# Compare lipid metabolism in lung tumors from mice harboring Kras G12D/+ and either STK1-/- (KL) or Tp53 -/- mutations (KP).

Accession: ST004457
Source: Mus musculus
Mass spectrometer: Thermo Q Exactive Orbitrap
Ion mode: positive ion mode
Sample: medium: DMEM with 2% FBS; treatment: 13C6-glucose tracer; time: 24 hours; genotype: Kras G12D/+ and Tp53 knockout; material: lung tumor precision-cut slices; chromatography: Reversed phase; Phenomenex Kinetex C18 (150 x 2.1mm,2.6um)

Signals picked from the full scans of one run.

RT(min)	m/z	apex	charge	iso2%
15.51	668.618	5.8e5	1	-
15.51	947.709	5.7e5	1	32
15.52	950.719	9.6e5	-	-
15.53	636.571	5.7e5	-	-
15.53	676.625	5.5e5	1	-
15.54	674.642	4.8e6	1	22
15.54	668.713	2.7e6	1	84
15.54	666.707	2.5e6	1	-
15.54	664.700	2.1e6	1	-
15.54	660.686	1.6e6	1	94
15.54	680.754	1.3e6	1	107
15.54	678.747	1.1e6	1	-
15.54	684.767	1.1e6	1	63
15.54	636.657	5.4e5	1	-
15.54	690.615	4.7e5	1	28
15.55	672.727	1.7e6	1	75
15.55	676.740	9.9e5	1	-
15.55	1326.294	4.6e5	1	74
15.56	946.726	5.2e5	1	-
15.56	711.708	5.2e5	-	-
15.57	1475.995	6.9e5	-	-
15.57	625.519	6.5e5	1	-
15.58	1493.021	1.2e6	1	38
15.58	628.587	5.3e5	1	-
15.58	1497.977	5.0e5	-	-
15.59	696.686	1.9e6	1	12
15.59	790.694	6.5e5	1	-
15.59	1425.979	2.3e6	1	44
15.59	1476.998	6.9e5	1	-
15.59	1446.015	4.8e5	-	-
15.60	1447.961	1.6e6	1	-
15.61	1443.006	3.1e6	1	40
15.61	573.487	1.1e6	1	-
15.61	610.585	6.5e5	-	-
15.63	857.746	7.4e5	1	34
15.64	626.608	2.3e6	1	11
15.64	591.571	1.3e6	1	10
15.64	631.563	6.2e5	1	-
15.64	575.503	6.2e5	1	-
15.65	609.581	1.5e6	-	-
15.66	682.597	5.0e5	1	-
15.66	831.766	3.6e6	1	82
15.66	827.753	3.2e6	1	104
15.66	825.746	2.6e6	-	-
15.66	823.678	1.6e6	1	23
15.66	700.656	7.4e5	1	-
15.66	990.942	5.2e5	-	-
15.67	826.688	2.9e6	1	-
15.67	863.755	5.4e5	1	-
15.68	835.780	1.5e6	1	-
15.68	901.768	1.3e6	-	-
15.68	916.677	1.0e6	1	-
15.68	842.663	8.6e5	1	22
15.68	913.668	7.1e5	1	28
15.68	908.791	6.3e5	-	-
15.69	1054.296	1.9e6	1	89
15.69	897.694	1.8e6	1	-
15.69	826.749	1.7e6	-	-
15.69	903.775	1.5e6	-	-
15.70	900.703	2.6e6	1	23
15.71	686.641	1.5e6	1	17
15.71	905.782	1.5e6	1	76
15.71	925.735	1.1e6	1	-
15.71	902.771	9.5e5	-	-
15.71	783.717	8.9e5	-	-
15.71	780.707	6.8e5	-	-
15.71	929.748	4.9e5	-	-
15.73	904.778	9.9e5	-	-
15.73	922.727	1.6e6	1	31
15.73	927.743	7.2e5	-	-
15.74	899.701	5.4e5	-	-
15.74	937.771	5.0e5	-	-
15.75	909.795	5.3e5	-	-
15.77	694.634	7.5e5	1	18
15.78	690.675	5.2e5	1	-
15.78	918.848	5.1e5	-	-
15.79	854.723	5.3e5	-	-
15.80	570.545	9.1e5	1	-
15.80	697.644	6.4e5	1	-
15.82	857.731	8.6e5	1	22
15.84	901.735	1.1e6	1	53
15.85	898.725	1.1e6	1	28
15.85	814.670	6.1e5	1	28
15.87	1474.980	3.7e6	1	19
15.87	602.522	1.7e6	-	-
15.89	1451.995	5.7e6	1	44
15.89	599.503	3.9e6	1	-
15.89	1024.735	9.5e5	1	-
15.89	1021.726	6.8e5	1	-
15.89	1495.959	5.5e5	1	-
15.90	601.519	3.8e6	-	-
15.91	1473.977	3.8e6	-	-
15.94	948.773	1.4e6	1	12
15.94	874.780	9.5e5	1	31
15.94	825.658	6.0e5	1	-
15.95	868.758	1.0e6	1	14
15.95	850.749	8.2e5	-	-
15.95	856.769	7.6e5	-	-
15.96	857.772	8.0e5	1	53
15.96	554.493	5.8e5	1	-
15.96	652.623	5.5e5	-	-
15.96	890.742	5.3e5	1	-
15.97	950.719	1.8e6	1	25
15.97	947.709	1.6e6	1	-
15.97	855.766	8.4e5	-	-
15.97	851.753	8.3e5	1	104
15.97	824.655	8.3e5	-	-
15.97	966.693	7.3e5	-	-
15.97	963.683	6.4e5	1	32
15.98	878.744	6.1e5	-	-
15.99	904.832	1.4e6	-	-
16.02	905.835	7.5e5	-	-
16.04	720.650	9.4e5	-	-
16.14	666.675	2.2e6	1	23
16.16	1495.037	2.4e6	1	49
16.16	699.595	1.7e6	1	11
16.17	1499.992	1.4e6	1	50
16.17	627.534	1.2e6	1	11
16.17	966.754	7.1e5	1	-
16.18	1478.010	1.7e6	1	45
16.18	749.547	1.3e6	1	15
16.21	876.703	2.5e6	1	-
16.21	873.694	1.8e6	-	-
16.21	889.667	5.5e5	1	-
16.22	881.781	1.4e6	1	84
16.22	942.694	8.2e5	-	-
16.22	994.329	4.8e5	1	77
16.23	877.768	1.4e6	1	109
16.23	885.794	5.3e5	1	-
16.25	913.771	6.3e5	1	-
16.25	901.757	6.2e5	-	-
16.25	878.710	5.1e5	1	-
16.26	874.697	1.1e6	1	-
16.26	892.678	7.4e5	-	-
16.26	943.697	4.6e5	-	-
16.28	833.733	5.7e5	-	-
16.28	737.723	5.6e5	1	-
16.29	664.678	1.2e6	1	-
16.30	682.688	1.7e6	1	73
16.30	666.685	8.3e5	1	-
16.30	716.631	5.8e5	1	-
16.31	686.702	6.1e5	1	45
16.31	963.786	5.1e5	-	-
16.32	880.738	8.0e5	-	-
16.32	957.763	6.5e5	-	-
16.33	830.722	5.9e5	1	-
16.35	553.497	5.5e5	1	-
16.35	570.524	1.4e6	1	-
16.35	883.748	1.1e6	1	-
16.36	636.665	3.3e6	1	28
16.36	1042.785	1.4e6	-	-
16.36	1044.791	4.9e5	-	-
16.39	1043.788	1.1e6	-	-
16.39	704.691	1.1e6	1	19
16.39	1045.795	1.0e6	1	-
16.39	686.680	6.3e5	1	-
16.40	1445.021	9.6e5	-	-
16.41	924.773	1.4e6	-	-
16.41	999.731	6.3e5	-	-
16.41	1025.789	5.4e5	-	-
16.41	881.741	5.0e5	1	-
16.41	1427.994	8.7e5	1	-
16.42	1014.702	5.9e5	-	-
16.43	1002.741	7.9e5	1	-
16.43	928.725	5.0e5	-	-
16.44	1000.734	3.1e6	-	-
16.44	997.725	2.0e6	1	-
16.44	687.623	9.8e5	1	-
16.44	1446.025	9.0e5	1	21
16.44	1449.976	6.4e5	1	-
16.45	923.709	2.1e6	-	-
16.45	1037.801	6.4e5	1	34
16.45	925.715	5.4e5	-	-
16.46	1016.708	1.1e6	1	27
16.47	589.516	2.7e6	1	8
16.47	1001.737	2.0e6	-	-
16.47	927.722	1.4e6	-	-
16.47	684.613	1.0e6	1	23
16.47	1013.698	8.3e5	-	-
16.47	689.630	5.1e5	-	-
16.48	874.725	1.3e6	1	29
16.50	950.719	3.3e6	1	21
16.50	924.712	1.5e6	-	-
16.50	712.602	1.2e6	1	16
16.50	939.683	6.5e5	-	-
16.51	849.694	1.7e6	1	-
16.51	877.735	6.5e5	1	-
16.51	807.726	6.5e5	-	-
16.52	852.703	2.5e6	1	21
16.52	855.775	1.8e6	1	103
16.52	947.709	1.8e6	1	30
16.52	853.768	1.6e6	1	-
16.52	966.693	1.2e6	1	28
16.52	957.804	5.4e5	1	-
16.52	865.667	4.7e5	-	-
16.53	859.788	1.4e6	1	47
16.53	868.680	6.7e5	1	-
16.53	955.797	4.7e5	1	-
16.53	953.790	4.6e5	-	-
16.54	963.683	5.7e5	1	36
16.54	975.773	5.7e5	1	-
16.55	858.785	1.0e6	-	-
16.55	987.786	6.0e5	1	34
16.59	809.733	1.8e6	1	23
16.59	806.723	1.1e6	-	-
16.60	601.519	3.3e6	1	-
16.60	1471.037	3.1e6	1	45
16.60	1454.011	2.4e6	1	49
16.60	1475.992	1.9e6	1	47
16.60	784.761	1.7e6	-	-
16.60	803.824	8.5e5	-	-
16.61	779.744	3.0e6	1	-
16.61	778.741	1.6e6	-	-
16.61	786.767	1.2e6	-	-
16.61	798.807	6.5e5	-	-
16.61	800.814	4.9e5	-	-
16.62	776.734	1.3e6	-	-
16.62	796.801	9.1e5	-	-
16.62	791.784	2.0e6	1	-
16.62	1128.315	1.9e6	1	101
16.62	805.831	7.8e5	1	76
16.63	785.764	2.3e6	-	-
16.63	777.737	2.1e6	-	-
16.63	774.727	1.2e6	-	-
16.64	797.804	1.4e6	-	-
16.64	799.811	1.0e6	-	-
16.64	773.662	4.8e5	1	-
16.64	804.828	4.7e5	-	-
16.65	781.751	3.6e6	1	96
16.65	793.791	2.1e6	1	89
16.65	787.771	1.6e6	1	95
16.65	776.672	9.6e5	1	22
16.65	801.818	8.6e5	1	-
16.66	546.524	2.5e6	1	8
16.66	775.731	1.5e6	-	-
16.66	900.741	4.8e5	1	27
16.67	529.498	2.6e6	1	7
16.71	809.490	2.9e6	1	8
16.73	908.790	8.2e5	-	-
16.73	611.597	7.9e5	1	-
16.73	787.654	5.0e5	-	-
16.74	628.623	8.8e5	1	-
16.74	593.586	8.2e5	1	-
16.75	713.639	6.4e5	1	-
16.76	909.795	5.2e5	1	24
16.77	975.792	5.6e5	-	-
16.78	973.725	2.6e6	1	-
16.78	1013.801	7.4e5	-	-
16.79	976.734	3.9e6	1	22
16.79	696.649	4.6e5	-	-
16.80	902.719	3.3e6	1	-
16.80	992.709	1.5e6	1	23
16.80	990.701	6.5e5	1	-
16.80	901.716	5.8e5	-	-
16.80	1010.792	5.1e5	-	-
16.81	1001.789	8.7e5	1	-
16.81	518.368	6.0e5	-	-
16.81	919.697	5.2e5	1	-
16.81	702.673	5.1e5	1	29
16.81	1014.804	4.9e5	1	-
16.82	937.861	4.6e5	-	-
16.83	989.698	9.9e5	-	-
16.83	915.683	7.2e5	1	25
16.83	904.726	6.7e5	1	-
16.83	892.717	5.3e5	-	-
16.83	939.786	5.3e5	-	-
16.83	936.776	5.0e5	-	-
16.84	885.673	2.7e6	-	-
16.84	899.709	2.2e6	1	-
16.84	866.817	1.4e6	-	-
16.84	918.694	1.0e6	-	-
16.84	927.773	6.8e5	1	-
16.86	859.748	9.8e5	1	22
16.87	886.676	1.7e6	1	-
16.87	930.754	1.0e6	1	-
16.87	661.616	5.4e5	-	-
16.87	922.741	4.7e5	1	-
16.89	867.820	8.5e5	1	-
16.90	933.763	1.4e6	1	25
16.90	856.738	9.5e5	1	23
16.90	572.540	5.0e5	-	-
16.93	1497.053	1.4e6	1	51
16.94	656.618	6.4e5	1	-
16.95	1480.026	1.1e6	1	44
16.95	522.524	8.8e5	1	-
16.95	1502.008	8.5e5	-	-
16.95	627.534	7.9e5	1	-
16.96	1021.795	5.7e6	1	-
16.96	505.497	5.4e5	1	-
16.96	1026.751	4.7e5	-	-
16.97	692.691	9.1e5	1	-
16.97	1503.012	8.1e5	-	-
16.97	674.680	5.2e5	1	21
16.98	1018.785	4.2e6	1	-
16.98	1023.802	1.6e6	1	9
17.06	951.772	4.7e5	-	-
17.07	760.644	5.9e5	-	-
17.08	963.785	6.6e5	-	-
17.08	928.726	6.2e5	-	-
17.09	926.719	3.1e6	-	-
17.09	924.712	1.8e6	-	-
17.09	942.693	8.6e5	1	-
17.10	722.665	7.7e5	1	-
17.10	894.695	5.6e5	-	-
17.11	923.709	2.7e6	-	-
17.11	878.716	1.9e6	-	-
17.11	927.722	1.7e6	-	-
17.11	875.710	1.5e6	-	-
17.11	939.683	9.5e5	1	-
17.13	925.715	6.8e5	-	-
17.13	891.684	5.6e5	-	-
17.14	879.723	1.1e6	-	-
17.15	739.655	2.3e6	-	-
17.15	836.752	1.0e6	-	-
17.17	740.658	1.1e6	-	-
17.17	900.742	5.4e5	1	-
17.18	832.738	1.4e6	1	26
17.18	741.661	8.8e5	1	51
17.18	736.644	8.5e5	1	47
17.18	824.712	4.9e5	1	-
17.20	831.847	6.3e5	-	-
17.21	815.793	2.7e6	-	-
17.21	835.749	1.9e6	-	-
17.21	909.764	1.4e6	-	-
17.22	801.746	4.3e6	-	-
17.22	802.688	3.4e6	1	22
17.22	825.826	1.5e6	1	51
17.22	824.823	1.0e6	-	-
17.22	812.721	6.5e5	1	-
17.22	827.743	6.2e5	-	-
17.22	833.853	6.2e5	1	75
17.22	819.665	4.7e5	-	-
17.23	817.800	3.3e6	1	-
17.24	821.813	3.5e6	1	76
17.24	552.497	8.3e5	1	-
17.24	829.840	6.8e5	-	-
17.24	1430.011	5.6e5	-	-
17.24	813.786	3.5e6	1	-
17.24	816.796	2.1e6	-	-
17.24	693.557	1.2e6	-	-
17.24	812.654	5.9e5	1	-
17.24	810.715	5.8e5	-	-
17.24	523.472	5.0e5	-	-
17.24	826.688	5.0e5	1	-
17.25	598.576	8.9e5	-	-
17.25	1447.038	6.5e5	1	47
17.25	814.728	6.4e5	1	72
17.26	800.743	4.0e6	-	-
17.26	819.806	4.0e6	1	-
17.26	802.749	3.9e6	-	-
17.26	577.519	5.0e5	1	-
17.26	524.466	4.9e5	1	-
17.27	799.678	1.7e6	1	-
17.27	526.482	6.8e5	-	-
17.27	811.719	4.7e5	-	-
17.28	944.862	1.6e6	-	-
17.28	818.662	7.8e5	-	-
17.28	694.561	6.4e5	-	-
17.29	821.733	3.9e6	1	18
17.29	818.723	2.3e6	1	-
17.30	910.767	9.7e5	1	-
17.32	882.725	6.3e5	1	-
17.32	1000.805	5.9e5	-	-
17.32	831.767	4.8e5	-	-
17.33	877.707	4.0e6	-	-
17.33	889.808	1.9e6	-	-
17.34	994.785	4.2e6	-	-
17.34	886.798	3.1e6	1	45
17.35	873.694	3.7e6	1	28
17.35	893.822	2.6e6	1	83
17.35	891.815	2.2e6	1	-
17.35	888.743	1.1e6	1	57
17.35	913.770	1.0e6	1	-
17.35	916.707	8.0e5	-	-
17.35	884.731	7.9e5	1	109
17.35	951.792	4.8e5	-	-
17.36	892.677	1.9e6	1	-
17.36	945.866	1.1e6	-	-
17.36	889.667	1.0e6	1	-
17.36	833.773	4.7e5	1	-
17.37	875.765	5.6e6	1	-
17.37	897.834	1.5e6	1	53
17.37	890.812	1.2e6	-	-
17.37	901.758	1.1e6	1	-
17.38	977.790	7.0e5	-	-
17.38	917.710	5.2e5	-	-
17.39	952.734	3.3e6	-	-
17.39	915.683	6.1e5	-	-
17.40	950.728	1.8e6	1	-
17.42	953.738	2.2e6	1	8
17.42	965.698	8.9e5	-	-
17.42	901.716	5.3e5	-	-
17.43	949.725	2.6e6	-	-
17.43	927.774	6.5e5	1	-
17.44	968.709	1.1e6	-	-
17.44	911.811	5.4e5	-	-
17.44	722.665	4.8e5	1	-
17.45	899.709	2.0e6	1	-
17.45	909.804	6.8e5	-	-
17.45	905.790	5.8e5	1	107
